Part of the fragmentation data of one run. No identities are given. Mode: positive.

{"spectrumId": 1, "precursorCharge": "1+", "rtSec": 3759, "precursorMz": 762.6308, "mz": [183.9965,185.1386,267.1857,366.1814,383.1407,420.3882,439.2302,524.3025,552.4237,565.5515,566.5571,616.7222,617.8058,634.1239,638.6906,639.7051,642.7269,664.5111,677.9767,704.6462,714.0709,719.6420,733.2767,744.9548,745.7290], "RelativeIntensity": [999,80,27,44,33,54,45,37,30,30,46,104,209,24,190,241,23,59,38,43,50,68,32,27,33]}

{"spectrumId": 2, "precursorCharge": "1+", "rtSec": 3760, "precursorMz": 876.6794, "mz": [183.9938,420.2025,465.4926,492.5068,493.4807,494.3852,496.4442,505.2686,546.4728,552.4285,563.7849,564.4519,589.6730,590.7916,591.6174,592.3904,618.6368,637.4976,638.4111,684.4563,693.6224,735.7158,785.3419,788.5696,789.6501,804.6779,816.5413,817.6255,818.5098,819.5760,840.7041,858.4005,860.0651,876.6921], "RelativeIntensity": [123,6,5,53,21,10,6,6,13,8,7,15,9,13,31,5,6,8,30,6,40,27,6,6,16,7,13,97,6,10,7,7,9,999]}

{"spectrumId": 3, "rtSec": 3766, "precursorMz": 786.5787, "mz": [183.9967,462.3308,489.3887,503.2601,504.2630,518.5414,522.4088,534.5293,545.5223,592.6693,601.6869,726.7096,727.6891,757.9777,769.0712], "RelativeIntensity": [999,35,23,20,40,26,32,31,27,26,21,25,219,28,63]}

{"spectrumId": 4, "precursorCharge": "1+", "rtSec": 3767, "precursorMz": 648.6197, "mz": [95.0843,109.0998,121.0994,135.1147,252.2648,264.2646,280.2596,282.2749,298.2698,384.3781,630.6082,648.6187], "RelativeIntensity": [29,20,33,23,284,999,82,250,25,23,97,71]}

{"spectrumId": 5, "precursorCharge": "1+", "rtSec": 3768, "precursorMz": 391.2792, "mz": [112.1163,121.1064,133.0903,149.0732,163.1611,191.1152,261.1692,277.1771,279.2596,292.8939,294.2749,294.9032,317.2889,371.2520,373.4571], "RelativeIntensity": [27,34,46,140,32,60,24,35,178,55,999,46,30,21,89]}

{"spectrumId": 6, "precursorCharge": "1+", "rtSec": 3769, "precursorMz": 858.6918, "mz": [184.1942,325.9956,451.3564,492.1815,493.2982,496.1497,524.5795,533.5638,537.5447,546.3790,547.6051,563.2172,572.4227,606.0247,607.5049,647.3250,660.1782,666.3251,673.7380,675.6117,702.8063,718.0961,735.5919,737.7686,759.9716,769.8468,775.9480,786.5929,796.1964,798.7021,799.6669,800.6353,815.4606,816.8820,840.4067,841.5406], "RelativeIntensity": [286,40,55,41,68,75,65,43,74,56,97,90,39,259,95,78,101,95,122,180,58,115,49,102,46,59,53,53,82,238,486,34,95,60,999,275]}

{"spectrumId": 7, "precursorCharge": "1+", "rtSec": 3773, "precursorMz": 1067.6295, "mz": [100.9574,106.9433,114.0401,188.0615,239.1146,330.9562,381.1967,388.0301,389.0197,390.0280,590.3984,768.6721,787.3201,796.1702,843.3813,899.4432,955.5054,1011.5681], "RelativeIntensity": [31,26,24,28,32,49,26,41,28,149,25,32,154,30,873,929,999,169]}

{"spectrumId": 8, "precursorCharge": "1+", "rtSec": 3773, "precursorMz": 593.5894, "mz": [309.3224,310.3060,327.3323], "RelativeIntensity": [235,999,329]}

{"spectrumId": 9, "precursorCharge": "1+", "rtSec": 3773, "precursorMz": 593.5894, "mz": [309.2749,310.3284,327.3362,399.0458,575.6776], "RelativeIntensity": [999,230,289,21,84]}

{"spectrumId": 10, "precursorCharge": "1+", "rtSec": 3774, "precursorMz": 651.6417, "mz": [266.1824,283.3495,341.2769,367.2368,385.4530,427.4205,593.6300,595.4195,621.0540,621.6925,631.7995,632.8613,633.6917,634.8198], "RelativeIntensity": [32,25,43,29,22,21,999,20,38,157,86,163,982,43]}

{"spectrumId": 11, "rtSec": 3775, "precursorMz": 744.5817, "mz": [183.9830,184.9676,237.0610,355.0192,390.1200,391.3653,405.2394,421.2864,504.2767,537.6580,559.6193,586.6910,625.4595,640.5239,661.6482,684.6392,685.6573,714.6710,716.6831,724.7603,726.2008,726.8921,736.4431,739.9961], "RelativeIntensity": [515,59,38,36,34,34,21,52,63,21,68,42,31,67,28,999,56,40,56,116,191,194,47,54]}

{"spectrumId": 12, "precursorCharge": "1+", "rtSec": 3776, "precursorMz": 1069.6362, "mz": [96.0685,134.9458,161.9055,175.1456,189.8661,248.1161,264.9726,329.8607,366.9327,373.2792,390.0314,447.8641,452.1253,681.0312,735.8196,760.1039,788.3075,789.3522,792.0663,844.3810,845.3871,900.4495,901.4499,956.5132,957.5103,1006.7652,1013.5789], "RelativeIntensity": [68,58,75,65,60,66,70,65,62,74,194,65,63,84,71,75,104,110,64,370,691,397,767,267,999,86,160]}

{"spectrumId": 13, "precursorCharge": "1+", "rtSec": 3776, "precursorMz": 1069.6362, "mz": [956.5828,957.7052,1012.6509,1013.6512,1014.7300], "RelativeIntensity": [34,135,127,999,32]}

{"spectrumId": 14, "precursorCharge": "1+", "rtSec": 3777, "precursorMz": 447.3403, "mz": [95.0848,101.8777,106.8591,149.0212,158.1538,245.2066,329.1525,349.3607,371.0529], "RelativeIntensity": [35,24,30,999,25,26,35,118,35]}

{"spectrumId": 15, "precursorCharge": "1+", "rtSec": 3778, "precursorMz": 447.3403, "mz": [195.2016,302.8453,331.3440,349.2142,389.0410,391.2650,419.4361,429.3034,430.3267,441.3727], "RelativeIntensity": [202,886,618,587,270,432,673,999,823,585]}

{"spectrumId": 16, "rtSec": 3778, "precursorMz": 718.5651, "mz": [184.0042,482.3581,577.6449,700.5031], "RelativeIntensity": [999,22,73,50]}

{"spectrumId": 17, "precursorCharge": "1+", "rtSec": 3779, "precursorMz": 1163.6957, "mz": [330.9865,390.1632,479.2075,536.2129,557.1885,559.2803,561.3624,575.1757,577.5895,626.5115,658.8068,659.6966,676.9190,677.6602,817.7755,853.5170,881.8461,899.8840,903.7821,923.7441,954.0342,991.8594,992.8225,1001.9286,1009.5372,1033.8792,1039.9283,1068.9091,1103.5515,1105.8263,1109.2463,1120.9802,1129.0669,1144.4471,1145.3932,1146.2440], "RelativeIntensity": [146,341,207,255,322,318,257,171,294,204,280,277,186,177,245,247,237,345,193,272,191,146,284,223,251,183,250,225,687,307,311,218,330,151,999,332]}

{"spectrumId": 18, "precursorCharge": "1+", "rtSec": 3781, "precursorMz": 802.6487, "mz": [184.0158,184.9700,186.0819,619.8758,661.6095,679.7043,759.7177], "RelativeIntensity": [999,229,57,25,26,20,44]}

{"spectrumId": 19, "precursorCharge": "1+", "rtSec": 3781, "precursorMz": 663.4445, "mz": [551.3647,607.4133,608.0433], "RelativeIntensity": [140,999,34]}

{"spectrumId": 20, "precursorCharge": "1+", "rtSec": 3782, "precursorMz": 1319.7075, "mz": [473.6913,478.7904,505.4683,548.3305,659.8849,690.6824,703.3652,715.3762,768.7104,796.7992,822.7025,835.7286,841.7136,860.9156,885.0524,917.9817,925.2271,988.2118,992.3475,997.3087,1063.2290,1069.7257,1081.5016,1159.0267,1163.5704,1216.5327,1232.6434,1242.0215,1249.0087,1256.8076,1259.9446,1265.4813,1291.5779,1292.6479,1300.6901,1301.8160], "RelativeIntensity": [331,415,518,593,540,347,274,425,386,308,523,321,484,310,233,306,357,511,657,343,274,368,245,976,355,403,572,339,273,839,933,425,330,687,999,434]}

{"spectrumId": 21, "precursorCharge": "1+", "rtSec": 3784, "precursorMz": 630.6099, "mz": [264.2763,384.4180,408.4368,602.7148], "RelativeIntensity": [999,105,23,21]}

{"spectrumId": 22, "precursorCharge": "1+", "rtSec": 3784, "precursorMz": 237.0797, "mz": [116.9666,134.9768,152.9871,195.0334,237.0800], "RelativeIntensity": [758,101,27,999,69]}

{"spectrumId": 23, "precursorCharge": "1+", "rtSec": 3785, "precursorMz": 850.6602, "mz": [124.9981,184.0706,850.6624], "RelativeIntensity": [26,999,597]}

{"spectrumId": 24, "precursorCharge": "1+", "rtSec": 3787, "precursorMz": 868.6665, "mz": [184.0302,207.9028,308.1219,464.4086,465.1852,484.3663,490.5683,501.1043,507.1874,528.3444,542.4356,561.8209,564.0095,584.3535,588.4095,594.5236,606.8285,639.7000,661.7766,664.9341,666.7878,681.7242,683.8110,701.7961,744.9543,770.7147,781.5804,783.7266,786.8866,806.9462,808.8665,809.7716,810.7942,825.7491,849.9769,850.7650], "RelativeIntensity": [999,108,28,186,81,23,59,30,24,25,27,44,70,47,51,43,69,23,167,27,32,33,133,28,52,182,189,38,26,59,134,495,24,77,52,107]}

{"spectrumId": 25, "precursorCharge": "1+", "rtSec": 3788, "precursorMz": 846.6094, "mz": [309.1461,369.2347,486.2863,492.4942,505.2879,592.3191,594.6002,661.8503,663.6974,681.8341,775.6766,787.6046,788.5646,790.3228,791.2654,800.9030,803.7388,812.6161,814.0242,828.8270,837.8275], "RelativeIntensity": [23,22,21,34,35,22,47,29,22,27,26,999,60,366,51,30,61,45,25,56,24]}

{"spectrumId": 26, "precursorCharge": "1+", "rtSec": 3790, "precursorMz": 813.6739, "mz": [183.9943,207.9611,606.6940,633.8654,715.6422,753.9979,754.6125,795.7461], "RelativeIntensity": [999,23,35,27,21,47,212,240]}

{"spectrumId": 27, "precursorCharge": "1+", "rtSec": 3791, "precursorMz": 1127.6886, "mz": [378.0073,468.0924,472.3162,485.1668,491.2456,517.5248,523.1906,551.3749,562.5040,565.3977,604.5042,607.6753,655.6891,679.6182,774.6329,822.6561,824.0890,826.7295,861.9521,865.7498,917.8821,939.5819,951.9502,968.1962,978.1403,997.9862,1039.9598,1040.7253,1041.5385,1065.2218,1067.7063,1068.9116,1069.8507,1090.1595,1100.5328,1110.2191], "RelativeIntensity": [109,133,184,309,293,107,216,119,120,248,125,194,112,148,245,197,194,249,255,644,294,165,261,116,147,218,281,254,174,365,166,664,919,354,117,999]}

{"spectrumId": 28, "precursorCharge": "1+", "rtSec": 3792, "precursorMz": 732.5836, "mz": [183.9992,313.1442,341.3291,363.3008,364.2612,365.4068,369.3433,392.2821,393.3765,394.3003,420.3344,447.3437,496.3923,547.4073,564.5944,591.6370,608.5905,635.6494,654.8175,675.2273,676.3740,677.2590,686.7625,713.6501,714.6105], "RelativeIntensity": [999,59,139,20,240,38,74,364,84,41,290,26,40,26,25,271,28,33,27,26,266,56,29,26,182]}

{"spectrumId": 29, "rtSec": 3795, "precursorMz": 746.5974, "mz": [184.0632,401.8445,464.2080,482.4363,508.4196,601.6057,605.7178,622.4350,686.5287,712.7158,716.5386,728.6589], "RelativeIntensity": [999,66,49,24,38,32,82,28,20,53,36,32]}

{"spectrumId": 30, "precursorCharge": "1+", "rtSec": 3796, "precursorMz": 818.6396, "mz": [184.0040,185.1051,186.0388,187.1096,430.3480,491.4832,494.3687,497.4149,534.3756,553.6351,578.7513,608.3681,611.6081,612.6561,636.7520,655.7130,724.4622,759.6737,760.5413,761.4207,775.6927,776.5876,779.9685,782.5829,788.7339,800.6985], "RelativeIntensity": [999,347,57,21,33,60,26,58,39,23,71,30,42,25,34,22,52,666,108,20,343,36,23,40,47,49]}

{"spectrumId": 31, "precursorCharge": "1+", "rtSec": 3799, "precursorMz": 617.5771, "mz": [93.0687,95.0844,97.0634,97.0999,107.0841,109.0997,111.0788,111.1152,121.0995,123.1150,125.1306,133.0992,135.1150,137.1303,139.1078,146.8555,149.1306,163.1459,177.1586,191.1758,196.8573,205.7824,250.2467,251.2513,262.2498,263.2523,276.8729,279.2643,293.2773,307.2951,335.3260,394.0079,599.5620,604.8108,613.2089,617.5823], "RelativeIntensity": [345,850,291,498,258,689,97,235,639,286,56,42,470,115,44,38,273,82,44,42,35,40,62,57,172,172,34,502,62,999,101,34,83,40,36,497]}

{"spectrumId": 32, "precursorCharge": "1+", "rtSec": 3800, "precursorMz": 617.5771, "mz": [135.0901,137.1676,207.1311,261.2971,262.2724,263.2554,264.2762,265.2517,279.2016,289.2978,291.2355,293.2061,305.3231,307.3054,317.2972,327.2686,333.3675,335.3174,341.3845,343.3968,363.3156,524.9915,525.8030,533.3472,543.7464,557.3203,559.5378,561.5743,576.3171,581.7360,585.5244,599.5521,600.4841], "RelativeIntensity": [48,21,28,48,29,62,33,40,327,78,26,47,21,711,31,32,24,113,38,30,28,21,25,20,29,28,38,37,23,110,25,999,114]}

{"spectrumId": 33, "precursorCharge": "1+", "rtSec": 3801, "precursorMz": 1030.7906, "mz": [330.9377,403.2368,419.1959,420.1848,426.2216,428.2611,447.4103,468.2982,469.1982,470.1198,492.4408,591.7638,603.6804,723.5355,725.7163,745.8026,748.5552,812.5029,836.3123,859.4470,881.4819,907.7147,922.1731,935.8809,949.7045,970.2573,971.5302,972.6594,973.4199,974.8578,994.1265,995.8315,996.9287,1012.0612,1013.5559,1021.2930], "RelativeIntensity": [141,101,101,112,999,483,99,130,122,103,108,177,109,383,492,135,99,110,189,145,132,527,193,169,254,302,499,348,217,202,106,122,124,199,728,106]}

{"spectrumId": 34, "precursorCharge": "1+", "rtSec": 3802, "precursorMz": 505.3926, "mz": [95.0845,97.0995,99.8844,108.0429,109.1003,121.0994,123.1154,131.0157,148.1874,242.8058,446.2688,468.9433], "RelativeIntensity": [174,166,97,999,199,100,287,95,107,100,196,112]}

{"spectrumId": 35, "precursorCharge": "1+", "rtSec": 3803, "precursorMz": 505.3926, "mz": [253.0197,435.3811,445.2365,449.4003,496.3668], "RelativeIntensity": [869,714,510,999,659]}

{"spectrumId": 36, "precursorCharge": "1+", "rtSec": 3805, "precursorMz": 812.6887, "mz": [184.0708,208.0004,605.6360,627.5253,629.7139,632.7440,714.6163,725.6265,752.6965,753.5701,754.3962,794.8406], "RelativeIntensity": [274,94,135,80,22,34,55,159,46,999,29,57]}

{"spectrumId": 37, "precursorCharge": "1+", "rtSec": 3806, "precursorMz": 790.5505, "mz": [184.1181,185.1871,227.7893,315.2669,347.0840,351.9633,368.3746,478.3124,505.3530,568.7372,605.7446,666.8033,667.4784,678.7518,731.7244,734.3464,735.2388,755.4321,762.6337,773.8070], "RelativeIntensity": [900,221,31,49,66,40,81,91,44,35,999,438,162,69,164,86,64,29,76,63]}

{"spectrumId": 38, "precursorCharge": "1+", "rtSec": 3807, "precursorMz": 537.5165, "mz": [95.0844,97.1000,99.1156,107.9413,109.0997,111.1154,111.8563,113.1309,122.0952,123.1150,137.1309,149.0426,151.1451,165.1622,167.9450,203.1320,208.1188,221.2261,239.2334,257.2446,269.9687,282.0480,282.2750,283.3085,293.6794,293.7036,297.2738,299.0565,299.3001,300.0576,310.9941,366.9211,399.2483,435.7663,470.0202,537.5173], "RelativeIntensity": [819,462,166,42,624,205,45,139,46,289,136,103,74,86,61,47,45,82,481,208,47,128,321,43,39,40,376,103,165,95,44,44,47,54,47,999]}

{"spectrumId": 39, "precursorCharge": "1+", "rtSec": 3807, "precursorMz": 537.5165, "mz": [141.1460,155.1316,169.1643,223.0969,225.2064,239.2824,257.2751,263.2603,281.2585,295.3483,297.2386,311.2506,352.7892,372.1088,388.4100,406.8727,411.0795,467.3182,481.2204,519.5339,535.2979], "RelativeIntensity": [378,130,132,51,371,100,54,104,999,44,241,72,45,120,82,101,40,54,44,71,83]}

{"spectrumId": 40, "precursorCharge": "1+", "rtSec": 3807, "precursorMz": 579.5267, "mz": [95.0844,97.1000,109.0998,111.1154,123.1152,125.1308,137.1306,151.1459,165.1615,179.1767,221.2233,239.2334,249.2542,267.2646,579.5263], "RelativeIntensity": [423,177,306,88,181,28,81,33,23,10,24,123,22,75,999]}

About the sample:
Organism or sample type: Homo sapiens
Mass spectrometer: LTQ Orbitrap Velos
Preparation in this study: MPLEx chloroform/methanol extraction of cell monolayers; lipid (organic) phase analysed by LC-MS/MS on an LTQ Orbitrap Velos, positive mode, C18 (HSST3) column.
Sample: time: 0 h; treatment: mock infection; strain: Calu-3; material: cultured lung cells, lipid extract; extract: MPLEx chloroform/methanol, organic phase (lipids); method: lipidomics LC-MS/MS, positive mode, C18 column, LTQ Orbitrap Velos
Study: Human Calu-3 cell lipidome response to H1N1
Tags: omics, lipidomics, H7N9
